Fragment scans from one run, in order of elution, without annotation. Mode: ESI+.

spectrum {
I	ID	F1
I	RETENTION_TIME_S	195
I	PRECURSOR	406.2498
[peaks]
80.054=26%
89.059=74%
102.068=13%
103.042=11%
124.081=24%
133.084=100%
134.090=12%
155.099=20%
177.113=79%
199.126=19%
221.134=18%
371.211=8%
388.237=10%
406.248=10%
}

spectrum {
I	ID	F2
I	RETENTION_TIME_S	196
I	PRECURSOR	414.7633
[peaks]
80.055=17%
89.059=100%
103.036=18%
133.085=73%
151.069=13%
155.098=15%
175.097=16%
177.114=82%
199.125=12%
221.137=13%
256.124=11%
307.961=12%
406.251=15%
413.216=24%
}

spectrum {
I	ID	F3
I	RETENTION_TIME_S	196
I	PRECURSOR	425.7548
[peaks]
89.058=100%
133.086=66%
134.085=22%
144.076=55%
166.089=38%
177.088=20%
177.114=75%
188.103=33%
230.161=22%
232.133=26%
307.111=23%
406.751=33%
417.242=62%
423.187=38%
}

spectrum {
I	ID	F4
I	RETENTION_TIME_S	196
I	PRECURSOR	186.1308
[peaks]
75.026=8%
76.028=4%
85.102=4%
93.036=4%
95.013=5%
107.051=4%
127.092=10%
145.106=16%
163.115=100%
164.117=13%
167.110=4%
181.125=56%
182.126=9%
186.131=24%
}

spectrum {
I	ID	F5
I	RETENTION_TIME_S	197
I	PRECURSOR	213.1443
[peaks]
95.083=10%
111.115=16%
112.039=8%
133.098=10%
137.060=10%
141.000=13%
150.977=10%
152.107=9%
157.045=10%
159.079=11%
167.144=10%
189.094=8%
203.084=8%
213.144=100%
}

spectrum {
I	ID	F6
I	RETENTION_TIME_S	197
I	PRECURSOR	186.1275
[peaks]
75.026=6%
93.036=10%
127.095=15%
135.084=5%
145.104=30%
147.086=4%
149.133=4%
161.101=6%
163.115=100%
164.120=13%
181.127=46%
182.134=4%
183.130=4%
186.129=16%
}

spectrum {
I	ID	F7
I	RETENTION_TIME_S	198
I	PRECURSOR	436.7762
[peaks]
89.060=45%
133.085=100%
155.101=20%
177.110=47%
188.100=33%
199.125=17%
210.116=17%
221.140=34%
243.162=16%
428.255=22%
434.174=17%
434.272=21%
435.033=22%
435.236=30%
}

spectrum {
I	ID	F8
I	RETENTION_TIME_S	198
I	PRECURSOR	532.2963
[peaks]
89.058=14%
95.086=11%
107.087=11%
133.084=15%
191.064=11%
193.082=12%
205.109=29%
244.997=11%
273.132=11%
289.012=11%
327.209=18%
391.211=11%
487.265=18%
532.294=100%
}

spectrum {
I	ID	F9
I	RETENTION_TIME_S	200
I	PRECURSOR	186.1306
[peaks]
75.024=9%
77.003=3%
83.087=5%
107.052=5%
113.034=3%
127.095=15%
145.104=13%
146.102=4%
163.087=5%
163.115=100%
164.115=14%
181.126=54%
182.138=5%
186.131=24%
}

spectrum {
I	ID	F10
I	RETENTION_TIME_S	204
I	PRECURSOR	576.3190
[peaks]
89.029=15%
105.072=11%
133.083=13%
136.075=11%
145.099=11%
276.091=11%
289.129=12%
310.044=11%
322.057=15%
431.245=15%
443.248=11%
482.999=11%
531.303=17%
576.319=100%
}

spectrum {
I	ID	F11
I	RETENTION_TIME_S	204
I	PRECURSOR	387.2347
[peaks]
103.067=7%
117.074=11%
141.091=6%
157.069=10%
209.162=7%
213.074=7%
281.103=10%
351.205=6%
352.218=9%
367.204=8%
385.167=17%
385.223=14%
385.302=7%
387.237=100%
}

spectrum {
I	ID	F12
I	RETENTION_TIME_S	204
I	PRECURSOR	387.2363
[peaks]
126.031=6%
143.058=6%
157.100=6%
179.106=4%
205.017=4%
205.056=4%
233.146=4%
287.169=4%
293.075=4%
295.227=4%
351.220=4%
384.668=4%
385.201=9%
387.235=100%
}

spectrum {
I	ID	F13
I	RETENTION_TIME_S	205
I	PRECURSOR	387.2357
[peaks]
89.058=3%
127.073=4%
179.107=4%
185.070=4%
203.105=5%
213.069=4%
265.152=3%
273.182=3%
283.095=5%
297.161=3%
351.162=3%
385.154=12%
385.192=9%
387.236=100%
}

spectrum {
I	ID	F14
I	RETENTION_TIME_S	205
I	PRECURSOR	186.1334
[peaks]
75.024=8%
77.006=3%
79.023=6%
83.086=4%
89.041=5%
93.036=7%
107.052=5%
121.064=4%
127.091=9%
145.106=16%
163.115=100%
181.126=42%
182.126=10%
186.132=15%
}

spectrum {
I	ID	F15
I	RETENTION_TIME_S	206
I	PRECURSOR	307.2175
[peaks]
99.044=15%
121.013=50%
122.013=14%
135.119=14%
137.008=41%
153.005=80%
154.002=22%
155.019=34%
157.124=17%
171.014=100%
189.024=22%
223.117=71%
239.116=24%
289.204=27%
}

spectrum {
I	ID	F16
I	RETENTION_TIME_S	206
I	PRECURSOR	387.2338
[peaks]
95.016=4%
111.078=3%
137.061=4%
179.109=4%
227.020=2%
293.208=2%
314.081=2%
314.161=2%
335.209=2%
337.219=3%
367.187=3%
385.157=7%
385.203=6%
387.234=100%
}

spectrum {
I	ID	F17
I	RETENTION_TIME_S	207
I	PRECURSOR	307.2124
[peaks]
121.014=18%
123.083=8%
137.008=28%
139.022=8%
153.003=13%
155.019=26%
171.014=79%
172.011=7%
215.098=8%
223.119=31%
239.109=29%
288.181=8%
305.168=7%
307.209=100%
}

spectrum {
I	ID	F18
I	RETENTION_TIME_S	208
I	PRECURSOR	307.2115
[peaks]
121.011=6%
137.008=16%
153.003=30%
155.020=8%
171.013=60%
172.014=10%
221.122=7%
223.119=34%
224.120=12%
239.111=14%
273.186=6%
305.151=7%
305.191=7%
307.213=100%
}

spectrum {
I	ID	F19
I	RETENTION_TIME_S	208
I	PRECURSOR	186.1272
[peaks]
75.027=8%
79.023=5%
83.087=3%
93.038=6%
107.051=6%
121.071=5%
127.093=18%
135.081=3%
145.105=15%
146.111=3%
163.115=100%
164.117=11%
181.126=51%
186.130=11%
}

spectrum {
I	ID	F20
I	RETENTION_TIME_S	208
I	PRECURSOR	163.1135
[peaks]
79.029=16%
87.038=14%
91.053=16%
98.014=25%
116.067=17%
121.066=15%
122.069=13%
128.049=16%
130.073=15%
135.086=13%
137.054=35%
145.105=26%
151.068=16%
163.116=100%
}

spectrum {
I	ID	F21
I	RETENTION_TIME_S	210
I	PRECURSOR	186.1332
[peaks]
75.026=10%
77.005=7%
79.020=10%
89.041=5%
95.017=3%
107.050=4%
127.094=24%
128.093=3%
143.076=4%
145.104=15%
163.115=100%
164.116=10%
181.126=35%
186.131=21%
}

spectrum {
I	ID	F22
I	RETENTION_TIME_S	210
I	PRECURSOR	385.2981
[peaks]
99.032=5%
117.091=57%
118.093=5%
175.137=24%
193.148=9%
195.104=6%
211.111=6%
233.172=17%
251.183=6%
275.148=5%
367.271=100%
368.236=5%
368.271=25%
383.202=8%
}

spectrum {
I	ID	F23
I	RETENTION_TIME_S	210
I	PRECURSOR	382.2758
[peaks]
99.079=5%
101.095=5%
115.075=13%
117.091=59%
119.082=5%
175.133=25%
227.107=6%
231.157=7%
233.175=13%
251.178=5%
283.105=5%
365.258=6%
367.268=100%
368.275=16%
}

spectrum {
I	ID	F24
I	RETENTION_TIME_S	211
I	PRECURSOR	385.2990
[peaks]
115.076=5%
117.090=51%
121.063=5%
175.133=48%
176.133=5%
193.144=3%
199.082=4%
205.105=4%
233.175=15%
251.186=4%
367.186=3%
367.270=100%
368.271=16%
383.155=4%
}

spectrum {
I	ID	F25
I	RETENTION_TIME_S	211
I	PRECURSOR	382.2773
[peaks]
99.079=8%
101.096=11%
109.101=5%
115.074=6%
117.091=78%
137.058=4%
167.075=4%
175.131=39%
176.141=5%
233.176=14%
367.094=6%
367.270=100%
368.275=8%
382.280=5%
}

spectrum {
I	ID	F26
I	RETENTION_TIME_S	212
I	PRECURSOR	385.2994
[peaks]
117.091=64%
118.093=7%
175.134=42%
176.140=5%
193.146=4%
233.176=15%
234.175=6%
251.184=8%
306.179=3%
351.205=3%
367.268=100%
368.270=22%
369.239=3%
369.275=4%
}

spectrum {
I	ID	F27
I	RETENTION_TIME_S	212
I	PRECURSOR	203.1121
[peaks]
96.085=6%
130.075=6%
153.064=7%
154.073=17%
169.017=5%
174.089=14%
175.020=9%
176.089=7%
183.094=7%
185.158=6%
194.166=7%
200.098=4%
203.112=100%
}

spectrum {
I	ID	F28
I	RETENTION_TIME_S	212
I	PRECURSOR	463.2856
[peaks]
116.080=6%
129.021=6%
137.096=5%
167.106=6%
185.103=5%
221.097=6%
257.203=5%
277.079=5%
280.941=7%
336.114=5%
460.220=5%
461.214=6%
461.261=14%
463.288=100%
}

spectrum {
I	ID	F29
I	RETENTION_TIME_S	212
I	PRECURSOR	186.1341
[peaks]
75.025=10%
77.003=3%
83.087=2%
89.040=8%
93.038=8%
107.050=4%
125.060=3%
127.093=14%
145.102=13%
146.105=4%
163.115=100%
164.117=9%
181.125=35%
182.129=5%
}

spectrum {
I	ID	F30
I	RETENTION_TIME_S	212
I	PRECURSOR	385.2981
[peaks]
99.082=3%
117.091=59%
118.095=3%
175.133=39%
176.138=3%
233.175=14%
251.190=5%
291.216=4%
309.224=4%
367.269=100%
368.273=19%
369.282=4%
383.204=3%
383.251=2%
}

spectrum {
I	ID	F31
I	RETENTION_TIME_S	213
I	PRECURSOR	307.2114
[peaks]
121.013=57%
137.007=44%
139.025=11%
153.003=42%
154.002=10%
155.016=13%
171.014=99%
172.016=18%
173.010=10%
189.124=9%
223.118=38%
239.109=29%
291.194=8%
307.213=100%
}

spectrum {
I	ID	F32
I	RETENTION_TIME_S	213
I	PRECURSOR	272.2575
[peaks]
123.119=7%
149.023=7%
171.123=8%
196.141=6%
240.096=6%
253.171=9%
254.187=6%
254.249=100%
255.174=6%
255.252=15%
256.161=9%
256.263=22%
261.080=6%
272.261=71%
}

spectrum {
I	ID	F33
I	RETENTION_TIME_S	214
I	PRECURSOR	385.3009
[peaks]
115.076=3%
117.091=64%
118.093=6%
135.100=4%
175.133=35%
193.150=3%
233.172=13%
234.179=3%
251.183=5%
291.220=2%
309.224=2%
367.268=100%
368.273=27%
383.193=3%
}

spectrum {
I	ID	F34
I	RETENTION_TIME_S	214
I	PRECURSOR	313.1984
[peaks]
109.101=11%
120.091=6%
125.060=9%
182.131=11%
212.205=9%
237.146=9%
271.152=9%
271.170=9%
293.214=13%
295.161=12%
297.155=11%
311.170=10%
311.221=6%
313.197=100%
}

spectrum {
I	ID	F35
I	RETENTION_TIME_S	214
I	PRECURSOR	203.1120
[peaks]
81.070=7%
126.009=9%
147.000=5%
153.001=6%
154.074=12%
165.051=6%
167.086=10%
171.017=6%
174.091=15%
176.117=7%
182.089=8%
183.095=7%
201.063=5%
203.110=100%
}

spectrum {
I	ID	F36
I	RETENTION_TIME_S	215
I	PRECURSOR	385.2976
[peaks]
99.081=3%
117.091=69%
118.094=4%
175.133=22%
233.177=8%
251.184=13%
291.210=3%
307.137=4%
309.231=4%
347.265=3%
367.270=100%
368.274=19%
383.203=5%
383.265=4%
}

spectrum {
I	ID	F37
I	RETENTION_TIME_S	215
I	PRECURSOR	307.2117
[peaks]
99.080=8%
121.012=19%
137.006=31%
153.005=23%
155.021=31%
171.015=77%
172.014=12%
223.114=33%
239.111=14%
289.134=8%
289.205=11%
291.185=13%
305.175=8%
307.212=100%
}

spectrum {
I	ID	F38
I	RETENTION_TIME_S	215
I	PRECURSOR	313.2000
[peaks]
91.053=8%
128.028=7%
169.120=9%
171.152=6%
203.181=5%
231.119=5%
263.150=7%
267.167=5%
293.219=6%
295.136=6%
295.172=7%
311.183=10%
311.211=9%
313.198=100%
}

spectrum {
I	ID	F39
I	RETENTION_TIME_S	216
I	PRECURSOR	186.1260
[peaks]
77.005=3%
79.022=7%
89.043=6%
95.016=5%
107.053=3%
109.050=3%
117.074=4%
127.093=13%
143.086=4%
145.103=14%
163.114=100%
164.117=8%
181.125=48%
182.126=4%
}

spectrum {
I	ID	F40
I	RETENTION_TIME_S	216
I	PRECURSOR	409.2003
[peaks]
125.095=10%
129.072=9%
177.115=15%
182.952=9%
249.156=9%
392.183=9%
393.204=17%
398.728=9%
399.000=9%
407.203=13%
407.230=14%
407.254=11%
407.302=13%
409.205=100%
}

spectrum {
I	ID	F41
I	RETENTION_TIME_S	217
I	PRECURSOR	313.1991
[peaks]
81.071=13%
113.059=8%
126.067=6%
127.074=6%
131.091=8%
145.099=10%
181.085=6%
219.219=7%
227.154=8%
277.221=7%
293.209=9%
297.204=10%
311.183=15%
313.196=100%
}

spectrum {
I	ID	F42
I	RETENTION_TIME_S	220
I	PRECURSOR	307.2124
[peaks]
121.013=9%
137.008=13%
141.091=5%
153.002=14%
155.021=8%
171.015=33%
172.015=4%
223.118=30%
224.120=4%
239.114=18%
271.174=5%
290.184=4%
305.174=5%
307.211=100%
}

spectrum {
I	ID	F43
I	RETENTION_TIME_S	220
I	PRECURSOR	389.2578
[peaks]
331.211=7%
387.234=100%
}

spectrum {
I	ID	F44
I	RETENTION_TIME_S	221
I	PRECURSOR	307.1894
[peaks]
113.057=15%
121.014=32%
137.009=69%
139.025=15%
140.020=13%
153.004=31%
155.018=31%
156.024=14%
171.013=100%
172.015=18%
223.118=42%
239.111=42%
289.204=14%
305.169=18%
}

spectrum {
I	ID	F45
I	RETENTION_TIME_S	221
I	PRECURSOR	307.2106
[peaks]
121.013=21%
137.008=22%
153.003=23%
155.018=17%
171.014=36%
172.014=8%
173.014=6%
223.117=24%
239.115=7%
240.113=5%
271.174=12%
291.214=8%
305.167=7%
307.211=100%
}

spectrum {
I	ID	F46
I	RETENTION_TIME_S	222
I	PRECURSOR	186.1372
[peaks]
75.028=11%
79.018=4%
83.050=4%
93.037=5%
100.137=4%
107.050=7%
121.077=4%
127.093=14%
135.083=7%
145.103=24%
163.115=100%
164.118=13%
167.145=4%
181.125=59%
}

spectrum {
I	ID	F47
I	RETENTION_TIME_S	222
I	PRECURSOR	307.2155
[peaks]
99.080=5%
121.015=16%
137.009=26%
151.069=5%
153.003=31%
155.018=12%
171.014=62%
189.036=5%
223.118=28%
239.114=20%
271.169=5%
291.221=6%
305.185=7%
307.212=100%
}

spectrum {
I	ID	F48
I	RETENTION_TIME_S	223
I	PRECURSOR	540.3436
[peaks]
131.030=6%
165.164=6%
189.061=9%
199.123=8%
249.229=11%
265.007=7%
267.236=8%
299.114=7%
390.043=9%
458.988=9%
462.993=7%
521.126=7%
523.279=6%
540.337=100%
}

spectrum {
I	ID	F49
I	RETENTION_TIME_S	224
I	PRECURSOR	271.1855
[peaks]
77.008=4%
111.083=4%
123.079=7%
125.095=5%
161.099=5%
177.165=5%
195.145=4%
207.092=5%
233.161=5%
252.237=17%
253.176=5%
254.246=100%
255.253=6%
271.188=78%
}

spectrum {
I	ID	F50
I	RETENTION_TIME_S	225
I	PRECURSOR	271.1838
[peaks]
77.005=5%
135.119=5%
163.949=4%
179.156=4%
187.157=4%
195.133=4%
235.168=6%
252.232=4%
253.176=5%
254.185=5%
254.246=100%
255.154=6%
255.253=11%
271.185=75%
}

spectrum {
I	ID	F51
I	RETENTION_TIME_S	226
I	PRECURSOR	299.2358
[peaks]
77.002=56%
145.053=48%
147.118=69%
151.111=70%
159.115=50%
161.028=64%
223.140=67%
225.091=100%
236.201=75%
263.214=77%
281.154=66%
281.215=55%
283.171=95%
297.179=56%
}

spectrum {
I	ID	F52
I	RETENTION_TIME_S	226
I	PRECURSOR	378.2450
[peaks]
114.071=9%
128.061=9%
135.078=30%
151.074=13%
189.171=8%
193.127=10%
209.118=100%
210.120=10%
225.119=8%
227.206=9%
259.118=10%
265.110=9%
359.266=14%
376.240=9%
}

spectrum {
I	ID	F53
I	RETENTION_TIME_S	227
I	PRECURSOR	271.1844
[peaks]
93.069=5%
113.060=6%
115.076=4%
117.067=5%
121.101=4%
123.083=6%
149.133=4%
191.112=5%
252.226=9%
253.237=5%
254.248=100%
255.155=15%
255.249=7%
271.188=82%
}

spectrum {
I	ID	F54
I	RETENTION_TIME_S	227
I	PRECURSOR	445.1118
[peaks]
135.043=12%
149.023=100%
179.068=9%
205.048=38%
223.058=29%
281.005=10%
297.095=71%
297.164=10%
315.133=12%
368.003=10%
404.216=9%
425.182=10%
427.230=12%
443.258=10%
}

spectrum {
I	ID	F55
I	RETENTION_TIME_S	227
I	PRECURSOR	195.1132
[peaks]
89.060=10%
125.034=9%
133.089=6%
134.013=6%
135.046=8%
136.084=5%
137.037=6%
137.061=5%
140.058=7%
153.068=5%
155.074=7%
165.121=6%
177.098=8%
195.115=100%
}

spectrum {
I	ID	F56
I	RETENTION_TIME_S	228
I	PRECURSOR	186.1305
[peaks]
75.026=17%
77.005=6%
79.021=6%
83.084=4%
95.017=4%
107.053=6%
121.062=5%
127.092=11%
145.104=29%
163.115=100%
164.118=17%
181.125=45%
182.126=12%
186.131=36%
}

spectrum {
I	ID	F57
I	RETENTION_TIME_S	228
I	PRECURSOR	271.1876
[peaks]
125.094=5%
127.088=6%
170.152=7%
181.123=10%
195.134=5%
235.155=7%
236.180=5%
252.228=15%
253.182=12%
253.238=6%
254.248=100%
255.157=14%
255.232=5%
271.188=84%
}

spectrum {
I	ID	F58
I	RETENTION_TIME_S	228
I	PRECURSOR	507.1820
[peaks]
87.042=16%
97.065=8%
133.050=10%
140.080=9%
155.085=9%
199.186=9%
210.119=8%
246.146=8%
262.194=8%
263.064=13%
266.173=8%
428.883=9%
505.233=19%
507.183=100%
}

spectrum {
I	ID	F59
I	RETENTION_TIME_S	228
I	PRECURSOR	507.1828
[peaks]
89.062=11%
133.089=12%
141.013=7%
257.104=10%
263.048=9%
322.091=7%
335.826=8%
371.177=7%
396.288=8%
412.086=7%
494.044=7%
503.328=7%
505.272=7%
507.186=100%
}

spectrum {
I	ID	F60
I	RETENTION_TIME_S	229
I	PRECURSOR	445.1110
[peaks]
109.103=8%
123.116=9%
149.021=100%
150.025=8%
181.081=9%
205.047=10%
206.056=10%
223.056=20%
279.087=8%
297.098=70%
298.104=11%
315.142=7%
389.249=8%
443.202=16%
}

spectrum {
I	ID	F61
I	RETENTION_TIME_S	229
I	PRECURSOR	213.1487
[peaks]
81.069=9%
111.078=8%
145.050=9%
161.127=7%
164.060=8%
169.020=7%
187.111=9%
193.079=8%
194.115=10%
194.940=8%
197.149=8%
206.085=9%
211.121=8%
213.145=100%
}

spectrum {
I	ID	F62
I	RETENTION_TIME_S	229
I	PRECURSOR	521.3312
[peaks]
89.059=9%
111.069=9%
151.016=8%
173.087=10%
221.144=17%
260.138=9%
267.187=13%
283.205=9%
440.222=10%
476.006=10%
494.026=11%
519.287=9%
519.339=14%
521.329=100%
}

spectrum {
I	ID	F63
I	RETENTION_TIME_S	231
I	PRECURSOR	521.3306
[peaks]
85.066=8%
89.061=15%
124.082=8%
158.050=8%
177.107=8%
199.124=9%
223.054=9%
223.086=8%
267.032=9%
297.183=8%
517.016=10%
519.290=17%
519.305=19%
521.328=100%
}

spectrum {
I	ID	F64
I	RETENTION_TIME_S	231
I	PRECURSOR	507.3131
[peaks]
101.069=6%
173.058=5%
235.032=5%
240.185=5%
338.676=5%
349.090=5%
449.005=4%
472.915=5%
476.162=5%
489.304=30%
490.302=6%
504.424=6%
505.795=4%
507.314=100%
}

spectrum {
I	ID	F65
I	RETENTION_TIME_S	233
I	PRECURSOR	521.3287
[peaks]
118.049=4%
127.032=3%
135.075=3%
157.104=3%
170.108=3%
219.115=3%
221.090=4%
235.088=4%
263.171=3%
505.292=5%
519.124=4%
519.253=5%
519.315=13%
521.330=100%
}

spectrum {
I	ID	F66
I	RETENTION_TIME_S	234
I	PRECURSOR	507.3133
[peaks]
141.104=4%
197.115=3%
199.138=3%
200.097=4%
228.177=4%
317.174=3%
452.882=4%
489.298=41%
490.309=14%
491.324=4%
504.263=3%
504.311=3%
505.297=3%
507.314=100%
}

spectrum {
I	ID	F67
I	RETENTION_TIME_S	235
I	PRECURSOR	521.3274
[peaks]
204.147=3%
210.110=3%
244.196=3%
246.138=3%
253.050=3%
253.107=3%
501.238=4%
515.290=3%
516.054=3%
519.216=3%
519.278=4%
519.320=11%
519.380=4%
521.332=100%
}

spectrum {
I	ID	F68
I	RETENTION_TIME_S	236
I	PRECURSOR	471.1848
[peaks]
101.056=7%
199.066=5%
269.150=5%
282.108=8%
299.108=10%
300.154=7%
317.174=5%
348.667=5%
367.136=6%
385.147=14%
429.018=6%
469.193=6%
469.279=6%
471.186=100%
}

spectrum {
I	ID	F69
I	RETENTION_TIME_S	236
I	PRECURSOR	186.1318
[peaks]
75.026=16%
79.019=4%
93.035=4%
107.051=4%
121.070=6%
127.094=12%
145.105=19%
163.081=4%
163.114=100%
164.115=8%
165.112=4%
181.126=58%
182.127=7%
186.132=28%
}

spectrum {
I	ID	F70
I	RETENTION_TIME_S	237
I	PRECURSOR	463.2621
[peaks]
143.011=44%
155.068=49%
197.078=40%
223.062=42%
223.164=33%
259.115=44%
273.166=58%
283.121=32%
331.208=42%
345.150=52%
360.061=35%
366.238=45%
445.270=100%
461.264=92%
}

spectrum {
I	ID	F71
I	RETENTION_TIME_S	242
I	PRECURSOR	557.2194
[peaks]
131.083=8%
133.084=14%
149.025=8%
189.079=8%
226.181=11%
232.137=12%
269.210=8%
271.122=8%
333.956=9%
341.117=9%
385.152=10%
411.167=16%
525.185=9%
557.220=100%
}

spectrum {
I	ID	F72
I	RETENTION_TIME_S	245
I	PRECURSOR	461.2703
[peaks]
115.074=9%
125.023=5%
229.121=7%
319.158=5%
368.187=6%
371.247=7%
389.255=22%
392.176=5%
401.211=6%
428.105=6%
443.273=8%
445.278=9%
459.244=13%
461.272=100%
}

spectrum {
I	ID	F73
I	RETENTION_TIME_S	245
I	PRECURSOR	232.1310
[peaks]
95.088=12%
151.116=7%
154.075=18%
155.173=7%
161.137=9%
165.071=13%
174.088=11%
177.129=7%
180.091=8%
201.047=10%
202.076=10%
203.111=7%
215.170=7%
232.134=100%
}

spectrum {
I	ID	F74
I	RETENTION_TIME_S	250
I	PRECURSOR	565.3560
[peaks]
159.102=2%
167.070=2%
250.179=2%
293.172=2%
310.159=2%
311.166=2%
519.335=2%
547.348=13%
548.348=7%
549.360=2%
551.242=2%
563.201=2%
563.265=2%
565.356=100%
}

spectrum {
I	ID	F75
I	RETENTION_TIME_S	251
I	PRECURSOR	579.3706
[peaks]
83.052=2%
141.092=2%
170.149=3%
217.102=2%
259.169=3%
260.163=3%
351.207=3%
419.039=3%
456.757=2%
473.152=2%
545.198=2%
563.329=4%
577.353=13%
579.374=100%
}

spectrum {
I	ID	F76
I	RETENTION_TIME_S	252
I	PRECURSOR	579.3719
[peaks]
190.141=4%
311.183=8%
389.013=3%
497.048=3%
533.091=4%
541.752=3%
554.018=4%
565.114=3%
576.880=3%
577.031=3%
577.218=3%
577.328=5%
577.365=13%
579.372=100%
}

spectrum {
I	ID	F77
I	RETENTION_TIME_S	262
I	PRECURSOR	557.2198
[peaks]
101.060=4%
149.096=3%
159.104=6%
195.063=5%
281.102=7%
282.101=2%
299.113=6%
301.110=2%
367.138=11%
385.144=4%
453.176=5%
471.186=5%
555.245=3%
557.221=100%
}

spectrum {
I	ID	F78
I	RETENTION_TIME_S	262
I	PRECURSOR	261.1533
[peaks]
83.932=9%
85.103=7%
93.069=7%
133.051=9%
174.092=7%
183.096=8%
187.150=8%
203.109=9%
232.132=14%
242.171=9%
245.121=7%
249.104=13%
259.173=8%
261.153=100%
}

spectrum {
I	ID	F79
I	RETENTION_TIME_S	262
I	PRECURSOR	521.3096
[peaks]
149.025=6%
207.068=5%
259.126=6%
292.997=5%
369.142=6%
382.124=6%
389.260=11%
409.056=5%
447.291=7%
499.038=5%
503.320=18%
519.241=9%
519.310=66%
521.311=100%
}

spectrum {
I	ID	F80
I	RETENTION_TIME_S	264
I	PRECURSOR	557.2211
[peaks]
101.059=3%
159.100=4%
195.062=3%
217.139=3%
281.096=7%
282.098=3%
299.107=3%
367.137=11%
385.137=6%
386.150=3%
453.181=6%
471.181=4%
555.089=3%
557.220=100%
}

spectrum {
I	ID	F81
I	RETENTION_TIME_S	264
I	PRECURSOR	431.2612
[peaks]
83.089=2%
163.034=4%
163.154=3%
167.085=3%
173.093=2%
191.104=3%
194.100=3%
209.116=7%
213.084=3%
237.117=12%
293.174=2%
411.036=2%
429.245=2%
431.261=100%
}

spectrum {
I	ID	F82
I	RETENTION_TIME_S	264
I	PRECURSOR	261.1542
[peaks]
88.076=7%
105.066=8%
111.082=7%
117.073=10%
134.057=11%
141.045=6%
174.095=9%
191.047=7%
200.201=6%
221.155=6%
232.135=19%
239.113=9%
249.099=9%
261.153=100%
}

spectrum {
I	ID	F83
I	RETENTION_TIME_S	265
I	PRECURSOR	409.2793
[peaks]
87.042=19%
101.059=100%
159.104=10%
177.108=9%
197.114=12%
217.143=11%
217.183=9%
297.116=9%
311.036=13%
337.214=12%
389.281=11%
393.223=18%
407.249=9%
409.284=11%
}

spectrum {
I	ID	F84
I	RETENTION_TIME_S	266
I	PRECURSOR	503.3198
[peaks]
115.075=2%
117.091=17%
175.133=12%
179.100=2%
233.177=5%
234.177=3%
291.216=4%
349.259=2%
483.351=22%
484.354=9%
486.348=2%
500.384=10%
501.390=3%
503.318=100%
}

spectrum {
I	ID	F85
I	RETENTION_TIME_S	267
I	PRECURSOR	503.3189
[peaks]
115.079=1%
117.090=6%
118.094=1%
175.130=2%
233.175=2%
291.219=1%
315.144=1%
469.270=1%
483.271=1%
483.354=6%
484.354=7%
485.356=1%
500.385=2%
503.319=100%
}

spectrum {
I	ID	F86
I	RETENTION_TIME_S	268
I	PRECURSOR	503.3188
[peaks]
117.090=2%
175.131=2%
176.143=1%
251.181=1%
279.092=1%
483.354=2%
484.365=1%
500.379=1%
501.376=1%
503.319=100%
}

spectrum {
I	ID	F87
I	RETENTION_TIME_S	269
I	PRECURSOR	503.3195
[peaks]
175.133=1%
233.175=1%
483.349=2%
484.354=1%
500.377=1%
503.319=100%
}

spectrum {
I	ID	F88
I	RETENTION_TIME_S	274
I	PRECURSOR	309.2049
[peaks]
124.080=9%
153.136=7%
159.080=9%
179.106=10%
235.172=11%
273.185=11%
274.206=9%
289.176=10%
291.152=11%
291.191=7%
293.210=31%
307.187=9%
307.231=9%
309.203=100%
}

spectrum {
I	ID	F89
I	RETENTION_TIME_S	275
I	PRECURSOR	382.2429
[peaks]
87.044=100%
113.061=3%
145.089=7%
155.087=3%
203.126=21%
261.165=8%
287.203=3%
289.179=4%
315.165=3%
338.228=5%
365.212=14%
365.277=3%
380.315=3%
382.246=28%
}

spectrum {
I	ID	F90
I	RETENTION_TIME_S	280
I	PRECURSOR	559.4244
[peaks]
99.079=5%
115.075=7%
117.091=74%
175.132=77%
176.136=8%
233.175=39%
291.217=19%
309.225=6%
349.260=5%
367.266=5%
541.395=100%
542.399=33%
543.401=8%
559.425=38%
}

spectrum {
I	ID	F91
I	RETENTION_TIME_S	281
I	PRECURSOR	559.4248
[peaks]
117.091=81%
118.095=5%
175.133=63%
176.137=4%
233.175=34%
234.179=6%
251.186=4%
291.216=20%
349.256=7%
367.268=6%
541.394=100%
542.397=28%
543.402=6%
559.426=39%
}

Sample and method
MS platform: maXis
Study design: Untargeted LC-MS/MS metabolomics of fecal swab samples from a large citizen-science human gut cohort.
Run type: blank
Dataset: AmericanGut3K dataset
Keywords: Fecal
